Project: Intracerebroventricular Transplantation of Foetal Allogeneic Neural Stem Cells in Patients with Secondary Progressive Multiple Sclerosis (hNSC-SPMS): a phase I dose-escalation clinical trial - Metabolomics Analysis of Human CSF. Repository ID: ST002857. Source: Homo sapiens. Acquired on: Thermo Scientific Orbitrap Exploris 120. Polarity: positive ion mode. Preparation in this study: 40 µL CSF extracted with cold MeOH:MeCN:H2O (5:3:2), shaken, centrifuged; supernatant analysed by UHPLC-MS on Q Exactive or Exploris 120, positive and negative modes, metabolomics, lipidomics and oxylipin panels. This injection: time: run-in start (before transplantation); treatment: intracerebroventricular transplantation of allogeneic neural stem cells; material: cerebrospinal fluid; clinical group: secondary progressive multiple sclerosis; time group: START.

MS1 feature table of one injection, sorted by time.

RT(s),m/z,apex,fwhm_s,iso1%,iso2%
42,144.102,1.3e5,1,-,-
42,338.917,1.3e5,1,-,-
42,270.958,1.1e5,1,-,-
42,144.982,1.1e5,1,-,-
42,175.048,1.1e5,1,-,-
42,289.041,9.8e4,1,-,-
42,111.055,9.7e4,2,-,-
42,226.068,9.4e4,1,-,-
42,150.998,8.6e4,1,-,-
42,174.112,8.5e4,1,-,-
42,152.071,7.4e4,2,-,-
42,461.022,6.4e4,1,-,-
42,170.118,5.3e4,2,-,-
42,110.060,4.7e4,4,-,-
43,445.120,6.0e5,68,32,-
43,173.078,3.7e5,1,-,-
43,519.139,3.0e5,68,39,-
43,114.055,1.8e5,3,-,-
43,171.149,1.6e5,68,-,-
43,175.002,1.3e5,1,-,-
43,253.216,1.2e5,67,-,-
43,86.060,1.1e5,4,-,-
43,146.081,1.0e5,3,-,-
43,143.034,1.0e5,6,-,-
43,185.032,1.0e5,1,-,-
43,115.039,9.6e4,5,-,-
43,285.242,9.3e4,64,-,-
43,124.039,9.2e4,5,-,-
43,277.032,8.4e4,1,-,-
43,405.107,8.2e4,10,-,-
43,174.128,7.8e4,13,-,-
43,158.081,7.2e4,4,-,-
43,224.067,6.0e4,5,-,-
43,133.050,6.0e4,2,-,-
43,396.876,5.7e4,4,-,-
43,155.070,5.2e4,4,-,-
43,170.081,4.9e4,2,-,-
43,74.096,6.4e5,3,-,-
43,84.044,5.1e5,5,-,-
43,135.003,3.8e5,2,-,-
43,132.987,3.4e5,1,-,-
43,217.105,3.1e5,2,-,-
43,250.038,3.0e5,1,-,-
43,172.977,2.9e5,2,-,-
43,299.258,1.9e5,68,-,-
43,593.158,1.7e5,68,-,-
43,158.154,5.9e4,4,-,-
43,394.879,5.3e4,5,-,-
43,454.835,4.7e4,5,-,-
43,100.040,4.2e4,2,-,-
43,128.019,4.2e4,2,-,-
43,271.227,3.2e5,68,23,-
43,378.925,1.6e5,2,-,-
43,297.242,1.2e5,68,-,-
43,233.982,8.3e4,1,-,-
43,492.846,7.8e4,2,-,-
43,479.143,6.7e4,10,-,-
43,561.128,5.3e4,2,-,-
43,196.865,1.8e5,4,-,-
43,265.998,1.6e5,2,-,-
43,362.226,5.9e4,8,-,-
43,380.923,5.9e4,2,-,-
43,239.149,5.8e4,3,-,-
43,374.735,5.7e4,5,-,-
43,384.120,5.1e4,1,-,-
43,527.834,4.9e4,1,-,-
43,373.025,4.6e4,1,-,-
43,370.741,3.7e4,5,-,-
44,496.840,7.3e4,2,-,-
44,441.189,6.2e4,3,-,-
44,170.970,5.7e4,4,-,-
44,188.071,4.4e4,6,-,-
44,220.118,3.7e4,3,-,-
44,267.995,5.9e4,2,-,-
44,477.146,3.2e5,12,29,-
44,582.208,7.3e4,3,57,30
44,372.738,7.3e4,6,-,-
44,282.279,5.6e4,65,-,-
45,491.162,4.3e4,6,-,-
45,205.097,5.4e4,5,-,-
45,185.128,4.4e4,4,-,-
45,476.322,4.3e4,5,-,-
46,316.776,6.0e4,5,-,-
46,314.779,9.3e4,5,-,-
46,430.697,4.8e4,5,-,-
46,147.003,4.0e4,3,-,-
46,176.952,3.8e4,8,-,-
46,242.985,8.8e4,2,-,-
46,312.782,6.0e4,5,-,-
46,432.694,4.7e4,6,-,-
47,203.975,5.0e4,8,-,-
47,174.953,1.4e5,8,-,-
47,236.998,6.3e5,4,6,-
47,172.956,4.0e5,9,-,-
47,258.980,2.4e5,3,7,-
47,316.939,8.4e4,4,-,-
47,174.957,1.3e5,9,-,-
47,99.014,7.2e4,2,-,-
48,131.930,7.3e4,9,-,-
48,149.940,5.8e4,10,-,-
48,167.013,4.3e4,12,-,-
48,175.955,7.5e4,8,-,-
49,99.014,9.9e4,1,-,-
49,134.039,5.1e4,5,-,-
49,82.537,7.0e5,61,-,-
49,94.045,2.2e5,6,-,-
49,83.038,7.8e4,6,-,-
49,105.520,7.0e4,5,-,-
49,73.532,1.2e5,6,-,-
49,127.979,6.2e4,4,-,-
49,158.998,5.6e4,5,-,-
49,99.014,1.2e5,3,-,-
49,182.029,5.7e4,4,-,-
50,186.009,6.8e4,6,-,-
50,266.884,5.7e4,5,-,-
50,140.996,4.9e4,22,-,-
50,88.076,5.1e4,61,-,-
50,106.520,5.0e4,11,-,-
50,110.522,4.5e4,5,-,-
50,177.008,5.1e4,5,-,-
51,270.977,4.9e4,4,-,-
51,141.018,5.2e4,3,-,-
51,312.004,5.1e4,4,-,-
52,214.004,9.3e4,6,-,-
52,190.988,2.2e5,5,-,-
52,162.993,7.7e4,5,-,-
52,255.375,3.7e4,5,-,-
52,292.376,3.7e4,4,-,-
52,149.956,8.8e4,4,-,-
52,275.889,4.3e4,4,-,-
52,170.982,1.2e5,5,-,-
52,173.977,4.9e4,13,-,-
53,303.884,6.4e4,4,-,-
53,142.966,1.2e5,5,-,-
53,595.156,6.4e4,22,36,-
53,204.123,3.1e5,2,-,-
53,126.972,1.6e5,6,-,-
53,128.951,1.5e5,15,-,-
53,161.970,4.7e4,54,-,-
53,141.959,4.1e5,56,-,-
53,173.042,2.6e5,1,-,-
53,184.986,2.5e5,58,-,-
53,159.969,1.8e5,56,-,-
53,137.988,1.6e5,16,-,-
53,186.981,9.2e4,58,-,-
53,211.069,6.3e4,1,-,-
53,189.087,3.6e4,1,-,-
54,185.983,1.2e5,49,-,-
54,186.993,9.2e4,16,-,-
54,135.003,8.6e4,5,-,-
54,353.266,7.8e4,17,-,-
54,143.959,5.4e4,8,-,-
54,140.987,3.0e5,3,-,-
54,230.982,2.7e5,3,16,-
54,166.072,9.4e4,1,-,-
54,217.003,7.9e4,6,-,-
54,162.967,4.8e4,15,-,-
54,611.169,4.2e4,46,-,-
54,189.008,4.0e4,6,-,-
54,207.967,3.9e4,3,-,-
54,166.053,6.5e5,1,-,-
54,233.982,6.4e5,2,6,-
54,247.129,5.3e5,1,-,-
54,407.043,4.9e5,1,-,-
54,147.029,4.4e5,1,-,-
54,159.028,3.9e5,1,-,-
54,262.128,3.8e5,1,-,-
54,440.981,3.5e5,1,-,-
54,373.098,3.3e5,68,-,-
54,193.034,3.2e5,1,-,-
54,212.008,3.1e5,1,-,-
54,157.013,2.7e5,1,-,-
54,148.043,2.5e5,1,-,-
54,229.155,2.3e5,1,-,-
54,429.025,2.2e5,1,-,-
54,409.020,2.2e5,1,-,-
54,291.976,2.0e5,1,-,-
54,275.009,1.6e5,2,-,-
54,145.513,1.4e5,1,-,-
54,251.993,1.4e5,2,-,-
54,307.024,1.2e5,1,-,-
54,224.128,9.7e4,4,-,-
54,205.987,7.8e4,1,-,-
54,133.032,7.3e4,1,-,-
54,154.518,7.3e4,1,-,-
54,261.009,7.2e4,1,-,-
54,305.967,6.2e4,1,-,-
54,281.922,5.1e4,2,-,-
54,88.023,4.7e4,52,-,-
54,334.966,4.4e4,3,-,-
54,284.134,3.9e4,1,-,-
54,127.039,4.6e5,68,-,-
54,175.024,4.4e5,1,10,-
54,230.990,4.3e5,1,-,-
54,236.998,3.7e5,2,-,-
54,219.966,2.4e5,2,-,-
54,152.047,2.2e5,9,-,-
54,241.155,2.0e5,1,-,-
54,290.978,1.9e5,1,-,-
54,205.029,1.8e5,1,-,-
